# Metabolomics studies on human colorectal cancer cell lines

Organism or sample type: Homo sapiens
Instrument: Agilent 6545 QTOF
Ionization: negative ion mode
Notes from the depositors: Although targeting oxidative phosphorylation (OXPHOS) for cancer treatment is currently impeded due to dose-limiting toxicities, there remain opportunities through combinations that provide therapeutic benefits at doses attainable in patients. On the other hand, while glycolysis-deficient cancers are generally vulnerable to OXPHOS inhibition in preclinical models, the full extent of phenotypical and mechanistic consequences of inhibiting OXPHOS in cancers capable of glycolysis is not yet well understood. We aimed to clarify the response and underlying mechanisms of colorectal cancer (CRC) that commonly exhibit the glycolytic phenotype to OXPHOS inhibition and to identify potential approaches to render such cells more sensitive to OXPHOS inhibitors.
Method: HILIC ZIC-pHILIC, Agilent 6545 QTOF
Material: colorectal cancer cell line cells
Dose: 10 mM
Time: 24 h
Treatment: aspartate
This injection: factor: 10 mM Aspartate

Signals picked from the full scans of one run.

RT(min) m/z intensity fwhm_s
23.39 245.918 2.8e3 91
23.43 294.899 4.4e3 122
23.43 188.955 2.4e3 32
23.44 293.891 4.7e3 110
23.49 122.967 5.8e3 126
23.50 292.911 9.7e3 22
23.50 155.962 7.4e3 155
23.50 293.911 2.3e3 22
23.52 435.106 3.2e3 16
23.53 336.898 4.6e3 193
23.56 469.943 2.6e3 32
23.58 233.942 5.6e3 146
23.61 191.036 2.4e3 8
23.62 494.969 2.5e3 16
23.65 313.952 4.4e3 39
23.65 199.954 2.5e3 95
23.68 352.098 5.0e3 16
23.68 326.031 3.6e3 14
23.68 416.113 2.5e3 41
23.69 78.977 3.3e3 20
23.70 198.971 7.9e3 87
23.71 242.961 4.6e3 261
23.72 241.964 2.4e3 49
23.76 156.960 4.1e3 6
23.77 603.987 2.4e3 7
23.80 292.911 6.5e3 16
23.81 418.099 3.3e3 26
23.83 196.921 1.1e4 16
23.83 435.107 2.9e3 6
23.86 350.881 6.6e3 13
23.86 120.053 5.0e3 33
23.87 202.943 4.6e3 36
23.87 352.881 2.3e3 26
23.90 352.859 3.9e3 76
23.92 428.838 2.9e3 56
23.93 469.944 2.7e3 229
23.96 828.990 3.0e3 774
23.97 202.961 2.4e3 41
23.98 351.861 4.2e3 55
23.98 174.901 3.2e3 58
23.98 242.979 2.5e3 49
24.00 270.889 4.9e3 57
24.04 118.941 2.9e3 13
24.05 197.906 3.4e3 60
24.05 435.109 2.8e3 7
24.06 273.903 9.1e3 58
24.06 156.960 4.0e3 5
24.06 78.978 3.1e3 12
24.10 114.947 4.2e3 51
24.10 351.882 2.7e3 25
24.11 313.951 2.8e3 8
24.12 177.912 4.8e3 41
24.12 234.925 4.3e3 9
24.13 120.053 4.8e3 12
24.14 350.881 6.9e3 29
24.19 1116.908 2.3e3 95
24.20 99.938 1.1e4 57
24.21 100.933 4.6e3 113
24.21 326.053 3.4e3 7
24.23 177.896 8.3e3 66
24.23 117.942 8.0e3 56
24.24 159.892 9.2e3 60
24.25 114.934 8.0e3 55
24.25 1115.907 5.8e3 94
24.25 234.924 4.9e3 7
24.25 159.908 4.8e3 57
24.27 292.911 5.1e3 21
24.27 1037.929 4.8e3 60
24.27 118.930 4.7e3 62
24.28 178.910 3.1e3 66
24.28 435.105 3.0e3 12
24.29 274.884 1.0e4 62
24.31 313.952 3.0e3 12
24.33 192.927 1.0e4 64
24.33 131.082 3.4e3 15
24.33 270.907 2.7e3 14
24.39 310.907 4.7e3 19
24.39 178.894 3.8e3 59
24.40 198.971 6.9e3 13
24.40 257.926 2.6e3 60
24.41 120.053 4.6e3 7
24.45 177.912 4.1e3 28
24.48 485.877 2.6e3 4
24.48 352.097 2.6e3 20
24.49 234.922 3.4e3 5
24.50 326.031 4.5e3 45
24.54 326.052 2.6e3 15
24.56 241.965 2.4e3 106
24.58 411.091 3.3e3 9
24.59 78.977 2.9e3 65
24.60 112.937 5.2e3 15
24.62 198.969 6.9e3 9
24.63 198.954 1.1e4 9
24.63 112.951 3.2e3 11
24.63 436.110 2.5e3 14
24.66 418.099 3.3e3 8
24.67 258.941 4.4e3 14
24.69 326.051 2.5e3 7
24.71 352.097 2.9e3 4
24.72 388.914 4.6e3 10
